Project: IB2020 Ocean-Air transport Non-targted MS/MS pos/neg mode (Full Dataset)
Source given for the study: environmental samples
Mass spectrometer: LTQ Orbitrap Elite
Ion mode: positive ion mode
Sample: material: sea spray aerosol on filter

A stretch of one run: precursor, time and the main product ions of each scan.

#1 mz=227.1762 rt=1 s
83.0851 [2], 100.1115 [65], 117.1379 [2], 199.0746 [3], 209.1641 [42], 227.1747 [100]

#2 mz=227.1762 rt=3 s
100.1115 [61], 117.1381 [2], 135.0798 [2], 199.0752 [2], 209.1640 [45], 227.1745 [100]

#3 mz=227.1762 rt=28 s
100.1115 [63], 199.0739 [2], 199.1117 [2], 209.1641 [42], 227.1748 [100]

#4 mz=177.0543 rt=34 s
63.9659 [7], 111.1364 [7], 114.0919 [8], 121.0998 [7], 159.0791 [7], 177.0535 [100]

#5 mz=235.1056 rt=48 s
111.0531 [17], 113.9630 [3], 131.9738 [5], 147.0795 [1], 151.0384 [50], 152.0687 [1], 172.9764 [1], 175.0740 [2], 175.1102 [2], 179.1051 [1], 189.0894 [2], 193.0847 [1], 193.1205 [2], 207.0998 [2], 217.0845 [3], 217.1210 [3], 217.1575 [3], 235.1066 [100]

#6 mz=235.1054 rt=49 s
111.0531 [17], 122.0721 [2], 131.9736 [1], 137.0590 [2], 151.0384 [41], 161.0956 [1], 175.0747 [2], 175.1112 [1], 179.1063 [1], 189.0901 [2], 189.1269 [2], 193.0846 [1], 217.0605 [1], 217.0843 [2], 217.1217 [2], 217.1581 [2], 227.0126 [4], 235.1045 [100]

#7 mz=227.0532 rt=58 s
83.0855 [1], 100.1115 [33], 117.1383 [1], 123.0802 [1], 167.0693 [1], 167.0814 [1], 181.0492 [1], 209.0420 [2], 209.0608 [1], 209.0928 [3], 209.1286 [1], 209.1640 [23], 227.0517 [100]

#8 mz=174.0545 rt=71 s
146.0594 [1], 174.0545 [100]

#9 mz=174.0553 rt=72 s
128.0705 [1], 146.0596 [1], 146.0963 [1], 174.0545 [100]

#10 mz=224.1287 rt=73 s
136.0744 [2], 150.0536 [1], 150.0898 [2], 156.9964 [1], 162.0904 [2], 164.0694 [2], 164.1064 [4], 178.0488 [2], 178.0848 [5], 178.1205 [2], 182.0804 [2], 188.1060 [9], 192.0648 [3], 196.0952 [2], 206.0431 [3], 206.0801 [18], 206.1165 [41], 224.1263 [100]

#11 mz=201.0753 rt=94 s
95.0490 [9], 99.0437 [11], 101.0231 [6], 109.0644 [8], 113.0592 [6], 127.0750 [5], 137.0592 [67], 141.0544 [24], 141.0657 [8], 145.0646 [6], 155.0698 [75], 159.1162 [5], 165.0540 [70], 173.0595 [8], 173.0958 [9], 177.0697 [7], 183.0652 [27], 201.0782 [100]

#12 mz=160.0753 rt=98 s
160.0754 [100], 160.0865 [50], 160.1105 [11]

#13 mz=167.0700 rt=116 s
93.0693 [3], 97.0644 [2], 107.0486 [3], 107.0851 [1], 109.0639 [1], 111.0798 [1], 121.0642 [13], 123.0799 [1], 125.0591 [6], 135.0442 [1], 135.0553 [3], 139.0390 [1], 139.0749 [8], 149.0594 [7], 149.0706 [1], 149.0961 [1], 149.1154 [1], 167.0711 [100]

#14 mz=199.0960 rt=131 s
71.0488 [3], 95.0485 [6], 99.0434 [88], 105.0330 [7], 111.0433 [3], 121.0642 [4], 135.0798 [24], 139.0381 [5], 139.0748 [23], 153.0542 [4], 153.0902 [10], 163.0746 [48], 169.1327 [3], 181.0490 [3], 181.0852 [45], 181.1329 [7], 193.0641 [3], 199.0983 [100]

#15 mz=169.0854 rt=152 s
79.0536 [1], 81.0694 [4], 85.0641 [1], 95.0487 [1], 95.0849 [2], 99.0435 [3], 109.0642 [24], 111.0435 [4], 123.0438 [1], 123.0799 [18], 127.0748 [46], 133.0644 [1], 137.1066 [1], 141.0542 [2], 141.0905 [16], 141.1381 [1], 151.0748 [25], 169.0872 [100]

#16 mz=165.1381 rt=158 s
119.0852 [2], 123.0801 [1], 137.0597 [1], 137.0957 [1], 147.0801 [2], 165.1381 [100]

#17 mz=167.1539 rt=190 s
166.0632 [1], 167.0601 [46], 167.0724 [72], 167.1170 [7], 167.1536 [100]

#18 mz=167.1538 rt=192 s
167.0598 [46], 167.0721 [69], 167.1174 [6], 167.1537 [100]

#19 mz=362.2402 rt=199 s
361.1821 [3], 362.2401 [100]

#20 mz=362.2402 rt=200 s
361.1829 [1], 362.2402 [100]

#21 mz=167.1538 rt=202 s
167.0592 [3], 167.0715 [8], 167.1537 [100]

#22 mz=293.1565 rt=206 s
105.0331 [4], 153.1098 [2], 171.1203 [95], 172.1237 [7], 275.1464 [5], 293.1569 [100]

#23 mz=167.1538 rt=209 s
167.0600 [4], 167.0723 [16], 167.0853 [2], 167.1178 [3], 167.1538 [100]

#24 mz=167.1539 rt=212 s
121.0645 [1], 167.1539 [100]

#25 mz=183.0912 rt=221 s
141.0908 [1], 165.0909 [1], 183.0914 [100]

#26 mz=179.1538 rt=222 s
178.0650 [3], 179.0594 [16], 179.0716 [13], 179.0839 [5], 179.1538 [100]

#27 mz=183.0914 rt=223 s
141.0908 [1], 165.0908 [1], 183.0913 [100]

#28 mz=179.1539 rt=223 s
178.0649 [3], 179.0592 [13], 179.0716 [12], 179.0840 [5], 179.1537 [100]

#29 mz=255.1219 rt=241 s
111.0459 [11], 114.0931 [10], 123.0820 [13], 139.1115 [31], 149.0958 [17], 151.0751 [22], 159.0803 [12], 161.0593 [11], 167.1063 [31], 169.0857 [12], 173.0958 [16], 177.0907 [38], 191.1063 [100], 195.1013 [18], 201.0906 [47], 209.1167 [60], 219.1011 [80], 237.1116 [45]

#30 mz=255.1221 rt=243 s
109.0641 [14], 111.0434 [22], 123.0798 [16], 139.1114 [27], 149.0956 [23], 151.0746 [18], 153.0905 [18], 167.1061 [31], 173.0957 [20], 177.0903 [53], 191.1060 [100], 195.1013 [41], 201.0906 [45], 209.1164 [69], 219.1008 [86], 219.1363 [18], 237.1112 [75], 237.1485 [20]

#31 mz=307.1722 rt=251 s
185.1359 [100], 186.1393 [7], 307.1729 [82]

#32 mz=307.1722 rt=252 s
185.1359 [100], 186.1393 [7], 307.1731 [84]

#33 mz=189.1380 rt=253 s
147.0804 [1], 161.0594 [1], 161.0959 [1], 189.1383 [100]

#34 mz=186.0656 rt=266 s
89.0381 [2], 90.0458 [1], 114.0461 [1], 118.0410 [1], 138.0459 [2], 142.0405 [2], 150.0457 [2], 156.0564 [8], 166.0409 [3], 170.0357 [3], 186.0660 [100]

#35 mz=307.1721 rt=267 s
185.1360 [100], 186.1394 [6], 307.1737 [84]

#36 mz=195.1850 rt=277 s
195.0903 [18], 195.1500 [11], 195.1851 [100]

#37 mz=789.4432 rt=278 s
789.4421 [100], 789.5657 [3], 789.6236 [3]

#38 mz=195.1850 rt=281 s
135.0800 [1], 149.0960 [1], 153.0905 [1], 177.0905 [1], 195.1851 [100]

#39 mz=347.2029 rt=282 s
329.1925 [36], 347.2029 [100]

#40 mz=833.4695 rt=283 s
833.4688 [100], 833.6014 [4], 833.6659 [4]

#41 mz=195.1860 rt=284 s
195.0680 [4], 195.0896 [12], 195.1022 [4], 195.1514 [3], 195.1851 [100]

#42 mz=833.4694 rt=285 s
833.4684 [100], 833.6658 [4]

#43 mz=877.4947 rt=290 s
877.4940 [100]

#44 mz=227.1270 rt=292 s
226.0603 [2], 226.0778 [2], 227.0680 [19], 227.0849 [11], 227.1178 [26], 227.1536 [100]

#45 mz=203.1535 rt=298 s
157.1008 [1], 161.0958 [1], 175.0747 [1], 175.1112 [1], 185.1322 [1], 203.1537 [100]

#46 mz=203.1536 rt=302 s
143.1619 [1], 147.0803 [1], 157.1007 [1], 161.0593 [1], 161.0956 [1], 175.0747 [3], 175.1111 [2], 185.0954 [1], 185.1319 [1], 203.1537 [100]

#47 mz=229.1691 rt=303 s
109.1006 [1], 184.1690 [2], 187.0749 [1], 187.1112 [1], 201.0539 [1], 201.0897 [1], 201.1254 [1], 211.0736 [1], 211.1109 [1], 229.1690 [100]

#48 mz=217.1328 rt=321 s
96.0803 [5], 105.0331 [100], 106.0364 [6], 114.0909 [4], 199.0748 [2], 217.1341 [74]

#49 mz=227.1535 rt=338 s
226.0648 [2], 226.0781 [2], 227.0689 [19], 227.0845 [11], 227.1250 [5], 227.1536 [100]

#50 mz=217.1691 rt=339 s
105.0330 [1], 147.0800 [1], 157.1005 [1], 159.0801 [1], 159.1164 [1], 161.0959 [1], 171.0800 [1], 171.1158 [1], 175.0745 [1], 175.1110 [2], 189.0543 [1], 189.0902 [2], 189.1264 [1], 199.0745 [2], 199.1108 [1], 199.1475 [1], 217.1692 [100]

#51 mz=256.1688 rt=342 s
91.0538 [6], 149.0227 [4], 160.0305 [2], 167.0847 [3], 184.0314 [2], 188.0259 [2], 196.0297 [1], 208.0294 [3], 212.0242 [3], 220.0307 [2], 226.0412 [3], 236.0243 [4], 238.1233 [1], 240.0193 [2], 256.1668 [100]

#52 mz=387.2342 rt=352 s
387.2344 [100]

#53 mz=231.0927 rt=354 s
171.0566 [2], 213.0904 [1], 213.2398 [1], 231.0933 [100]

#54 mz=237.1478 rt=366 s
209.0594 [85], 209.0954 [100], 217.0528 [85], 225.0632 [90]

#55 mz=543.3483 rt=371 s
337.1866 [3], 462.2685 [7], 467.3316 [3], 479.2954 [34], 480.2982 [9], 499.3581 [4], 511.3215 [100], 512.3244 [24], 543.3479 [73]

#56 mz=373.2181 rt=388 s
373.2185 [100]

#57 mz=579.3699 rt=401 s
578.3576 [13], 579.3697 [100]

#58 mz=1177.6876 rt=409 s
226.1291 [6], 257.8244 [5], 275.0260 [5], 313.9480 [6], 493.2581 [6], 533.2875 [14], 551.3029 [37], 552.3055 [8], 591.3307 [16], 609.3391 [34], 649.3607 [9], 667.3843 [26], 668.3924 [5], 680.4534 [5], 684.3929 [6], 725.4164 [5], 1160.1266 [5], 1177.6831 [100]

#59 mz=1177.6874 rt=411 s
88.0286 [5], 289.0912 [5], 352.7310 [5], 358.6539 [5], 382.4450 [5], 510.2166 [8], 521.9690 [6], 533.2916 [8], 551.3050 [31], 591.3307 [18], 592.3345 [5], 609.3429 [39], 610.3425 [12], 649.3651 [12], 655.6249 [5], 667.3881 [19], 725.4212 [11], 1177.6876 [100]

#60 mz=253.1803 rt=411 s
182.0152 [26], 193.0620 [22], 197.0598 [21], 197.0957 [32], 210.0683 [21], 211.0752 [26], 211.1112 [27], 225.0553 [44], 225.0897 [100], 225.1279 [22], 235.0738 [54], 238.0633 [24], 238.0986 [25]

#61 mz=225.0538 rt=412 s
177.0691 [16], 183.1841 [16], 197.0592 [13], 197.0950 [22], 200.0618 [9], 201.0688 [13], 205.0648 [59], 207.0797 [10], 213.0706 [10], 219.0800 [100]

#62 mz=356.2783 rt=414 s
58.0641 [10], 123.1145 [11], 128.0682 [2], 140.1429 [9], 160.0389 [7], 217.1425 [3], 228.1373 [2], 230.1164 [6], 244.1319 [2], 247.1433 [70], 338.1417 [2], 338.1826 [2], 356.2810 [100]

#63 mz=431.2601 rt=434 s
431.2601 [100]

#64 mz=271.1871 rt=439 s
243.1002 [1], 253.1199 [1], 271.1877 [100]

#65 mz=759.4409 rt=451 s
56.9243 [5], 68.0130 [5], 87.0082 [6], 106.1018 [5], 123.0408 [11], 142.8396 [5], 215.0048 [6], 255.1215 [6], 261.0739 [6], 304.3075 [6], 309.3773 [5], 326.9929 [5], 356.9108 [5], 641.4609 [5], 681.3973 [14], 699.4167 [36], 741.4269 [24], 759.4443 [100]

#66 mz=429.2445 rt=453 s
429.2438 [100]

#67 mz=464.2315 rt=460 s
184.0751 [7], 185.0788 [2], 198.0907 [6], 199.0942 [2], 222.1271 [2], 240.1374 [9], 241.1410 [3], 281.1640 [1], 365.1272 [3], 366.1333 [4], 380.1378 [10], 381.1401 [6], 407.1614 [7], 408.1656 [5], 421.1770 [4], 422.1794 [2], 423.2052 [1], 464.2314 [100]

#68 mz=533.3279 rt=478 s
532.3530 [1], 533.3250 [100]

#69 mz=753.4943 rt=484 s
753.4939 [100]

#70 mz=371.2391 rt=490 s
371.2019 [100], 371.2390 [28]

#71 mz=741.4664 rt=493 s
681.4450 [17], 723.4546 [4], 741.4656 [100]

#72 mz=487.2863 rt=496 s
487.2831 [100]

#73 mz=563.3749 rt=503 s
562.3640 [14], 563.3745 [100]

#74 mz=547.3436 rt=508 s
547.3432 [100]
